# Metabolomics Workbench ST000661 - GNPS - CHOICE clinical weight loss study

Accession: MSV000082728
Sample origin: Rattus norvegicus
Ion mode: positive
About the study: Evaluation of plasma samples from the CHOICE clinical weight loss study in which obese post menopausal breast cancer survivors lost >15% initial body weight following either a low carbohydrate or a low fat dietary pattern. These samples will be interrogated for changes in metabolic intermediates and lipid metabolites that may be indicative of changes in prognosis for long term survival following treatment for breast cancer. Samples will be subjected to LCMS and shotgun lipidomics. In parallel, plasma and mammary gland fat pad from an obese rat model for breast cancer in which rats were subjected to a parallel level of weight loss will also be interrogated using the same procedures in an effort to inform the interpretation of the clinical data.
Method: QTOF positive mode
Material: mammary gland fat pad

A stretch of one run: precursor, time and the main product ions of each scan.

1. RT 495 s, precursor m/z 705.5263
#mass intensity
263.2376 60
407.3178 768
408.3216 999
409.3338 41
410.3363 50
599.5054 145
600.5093 955
670.5501 42
688.5615 401

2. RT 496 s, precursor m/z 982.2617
#mass intensity
223.0645 18
267.0007 25
281.0518 56
297.0839 18
341.0201 73
355.0714 237
371.1033 187
429.0899 104
445.1233 140
503.1124 21
519.1432 27
979.1702 14
982.2617 999

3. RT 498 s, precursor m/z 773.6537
#mass intensity
264.2714 26
491.3763 85
517.3917 105
577.5187 22
614.6258 119
632.6347 409
712.6116 24
755.6472 80
773.6487 999

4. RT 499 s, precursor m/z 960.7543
#mass intensity
337.2748 21
461.3642 12
491.3746 103
503.3732 12
531.4038 24
533.4205 22
537.3797 37
543.4078 13
545.4200 17
551.3962 32
575.5047 155
599.5040 118
601.5189 65
629.4834 13
653.4780 18
834.6483 14
848.6649 12
849.7031 11
891.7093 26
909.7224 16
957.7068 15
960.7532 999

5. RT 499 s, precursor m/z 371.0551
#mass intensity
73.0495 203
116.9688 65
195.0365 110
248.9897 42
250.9680 169
265.0211 76
267.0000 835
281.0529 172
285.0102 58
355.0713 999
371.0570 107

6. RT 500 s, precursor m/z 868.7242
#mass intensity
184.0748 21
277.2166 17
439.3438 36
467.3733 35
477.3597 10
478.3647 9
505.3914 12
523.4741 184
561.4522 104
577.4480 16
589.4852 82
605.4780 20
612.4749 12
614.4877 9
683.6011 20
693.5671 47
799.6747 8
809.5941 15
817.6920 52
833.6899 9
850.7069 20
868.7228 999

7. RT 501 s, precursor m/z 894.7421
#mass intensity
184.0734 14
277.2163 34
463.3438 47
491.3745 55
505.3903 14
531.4052 16
549.4894 239
561.4526 100
577.4479 14
587.4688 104
589.4844 83
603.4625 22
614.4869 13
615.4991 128
631.4948 22
719.5836 205
825.6962 23
843.7097 132
859.7024 20
876.7223 25
891.9042 13
894.7393 999

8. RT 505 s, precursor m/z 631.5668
#mass intensity
252.2696 121
253.2731 81
264.2705 999
265.2736 788
282.2809 194
283.2842 149
601.6135 105
613.6131 391
629.6242 41

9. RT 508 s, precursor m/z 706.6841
#mass intensity
59.0645 272
184.0746 92
263.2378 68
288.2419 50
383.3166 130
384.3206 207
385.3242 143
409.3325 985
432.3194 59
433.3198 53
435.3488 348
463.3795 517
489.3970 225
491.4120 542
517.4267 579
519.4437 275
545.4587 496
573.4887 304
601.5178 108
630.6191 78
689.5767 229
706.6837 999

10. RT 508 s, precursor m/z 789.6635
#mass intensity
184.0735 98
185.0764 17
259.2078 21
277.2177 105
495.4408 365
505.3906 70
515.4076 15
533.4199 284
561.4520 141
589.4833 350
604.5359 47
617.5151 60
665.5364 19
771.6503 118
789.6595 999

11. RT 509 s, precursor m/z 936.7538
#mass intensity
313.2744 27
337.2746 17
465.3593 15
467.3744 94
479.3748 79
491.3748 95
493.3896 41
503.3748 128
505.3899 31
513.3798 18
517.3901 36
527.3956 15
529.3901 20
537.3771 19
551.3937 17
551.5037 31
563.3934 14
575.5048 300
663.4866 15
810.6484 15
933.7778 23
936.7507 999

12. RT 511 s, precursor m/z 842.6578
#mass intensity
116.9688 104
184.0726 222
195.0366 999
277.2171 97
278.2207 53
547.4726 177
548.4760 285
559.4349 50
560.4449 88
561.4480 78
562.4540 189
587.4664 100
588.4706 215
596.4795 60
613.4853 169
614.4860 403
615.4944 59
616.5025 122
657.5901 65
742.6071 172
824.6854 801
825.6991 77
